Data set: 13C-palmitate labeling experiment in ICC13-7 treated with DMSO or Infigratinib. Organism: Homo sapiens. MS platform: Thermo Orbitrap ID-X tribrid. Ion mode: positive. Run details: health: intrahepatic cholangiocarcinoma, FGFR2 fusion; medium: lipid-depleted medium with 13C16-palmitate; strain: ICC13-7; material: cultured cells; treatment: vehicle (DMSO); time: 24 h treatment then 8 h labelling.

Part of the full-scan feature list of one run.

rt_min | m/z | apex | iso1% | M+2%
10.06 | 391.159 | 4.7e2 | - | -
10.06 | 335.116 | 2.8e2 | - | -
10.06 | 371.137 | 2.1e2 | - | -
10.14 | 397.115 | 4.7e2 | - | -
10.14 | 379.178 | 2.4e2 | - | -
10.14 | 397.151 | 1.1e2 | - | -
10.29 | 351.128 | 2.4e2 | - | -
10.29 | 389.165 | 2.3e2 | - | -
10.29 | 397.170 | 1.0e2 | - | -
10.37 | 329.168 | 1.1e2 | - | -
10.37 | 373.671 | 9.7e1 | - | -
10.45 | 379.169 | 5.4e2 | - | -
10.45 | 385.169 | 5.0e2 | - | -
10.45 | 373.174 | 1.2e2 | - | -
10.52 | 261.088 | 1.3e2 | - | -
10.60 | 235.061 | 7.3e2 | - | -
10.60 | 246.095 | 6.1e2 | - | -
10.60 | 391.169 | 1.2e2 | - | -
10.67 | 217.104 | 6.6e2 | - | -
10.67 | 205.104 | 4.4e2 | - | -
10.67 | 229.104 | 3.2e2 | - | -
10.75 | 382.170 | 3.9e2 | - | -
10.75 | 362.166 | 1.9e2 | - | -
10.82 | 367.169 | 2.7e2 | - | -
10.82 | 390.124 | 1.9e2 | - | -
10.90 | 224.113 | 2.4e2 | - | -
10.98 | 347.096 | 7.5e2 | - | -
10.98 | 239.106 | 3.6e2 | - | -
10.98 | 329.086 | 2.4e2 | - | -
11.06 | 365.107 | 7.8e2 | - | -
11.06 | 378.126 | 1.2e2 | - | -
11.14 | 387.130 | 2.2e2 | - | -
11.14 | 212.095 | 9.3e1 | - | -
11.21 | 272.127 | 8.5e2 | - | -
11.21 | 383.129 | 4.0e2 | - | -
11.21 | 385.126 | 1.6e2 | - | -
11.21 | 397.115 | 9.9e1 | - | -
11.29 | 388.117 | 2.8e2 | - | -
11.29 | 370.116 | 2.6e2 | - | -
11.29 | 391.159 | 2.4e2 | - | -
11.29 | 277.084 | 1.4e2 | - | -
11.37 | 395.154 | 9.6e2 | - | -
11.37 | 377.143 | 7.2e2 | 17 | -
11.37 | 388.171 | 3.3e2 | - | -
11.37 | 394.157 | 3.1e2 | 24 | -
11.37 | 347.000 | 2.9e2 | - | -
11.37 | 371.154 | 2.7e2 | - | -
11.37 | 384.177 | 2.5e2 | - | -
11.37 | 390.124 | 2.5e2 | - | -
11.37 | 376.147 | 2.1e2 | - | -
11.37 | 379.178 | 1.7e2 | - | -
11.46 | 343.006 | 6.6e2 | - | -
11.46 | 384.150 | 6.3e2 | - | -
11.46 | 333.136 | 2.8e2 | - | -
11.46 | 290.002 | 1.8e2 | - | -
11.46 | 389.165 | 1.0e2 | - | -
11.54 | 345.003 | 5.8e2 | - | -
11.54 | 291.999 | 4.3e2 | - | -
11.54 | 341.009 | 3.7e2 | - | -
11.54 | 293.996 | 2.8e2 | - | -
11.54 | 288.005 | 1.7e2 | - | -
11.54 | 343.041 | 1.2e2 | - | -
11.62 | 366.166 | 2.4e2 | - | -
11.86 | 283.050 | 8.1e2 | - | -
11.86 | 393.051 | 3.2e2 | - | -
11.86 | 345.938 | 1.8e2 | - | -
11.86 | 395.048 | 1.6e2 | - | -
11.86 | 337.050 | 1.3e2 | - | -
11.94 | 396.944 | 8.0e2 | - | -
11.94 | 394.947 | 7.5e2 | - | -
11.94 | 344.041 | 7.3e2 | - | -
11.94 | 287.044 | 6.6e2 | - | -
11.94 | 341.944 | 4.9e2 | - | -
11.94 | 343.941 | 4.4e2 | - | -
11.94 | 392.950 | 4.3e2 | - | -
11.94 | 398.941 | 4.0e2 | - | -
11.94 | 289.041 | 3.7e2 | - | -
11.94 | 391.054 | 3.1e2 | - | -
11.94 | 339.047 | 2.9e2 | - | -
11.94 | 312.547 | 2.1e2 | - | -
11.94 | 311.549 | 1.9e2 | - | -
11.94 | 341.044 | 1.6e2 | - | -
12.17 | 383.129 | 6.8e2 | - | -
12.17 | 288.075 | 6.1e2 | - | -
12.17 | 284.080 | 4.1e2 | - | -
12.17 | 352.147 | 3.0e2 | - | -
12.17 | 366.162 | 1.3e2 | - | -
12.24 | 389.121 | 9.2e2 | 16 | -
12.24 | 294.073 | 9.2e2 | - | -
12.24 | 395.173 | 7.4e2 | - | -
12.24 | 379.123 | 6.0e2 | - | -
12.24 | 370.157 | 4.7e2 | - | -
12.24 | 333.136 | 4.4e2 | - | -
12.24 | 364.111 | 4.2e2 | - | -
12.24 | 379.178 | 2.8e2 | - | -
12.24 | 397.116 | 1.6e2 | - | -
12.32 | 272.091 | 4.4e2 | - | -
12.32 | 393.120 | 2.9e2 | - | -
12.32 | 397.189 | 2.6e2 | - | -
12.32 | 361.094 | 1.3e2 | - | -
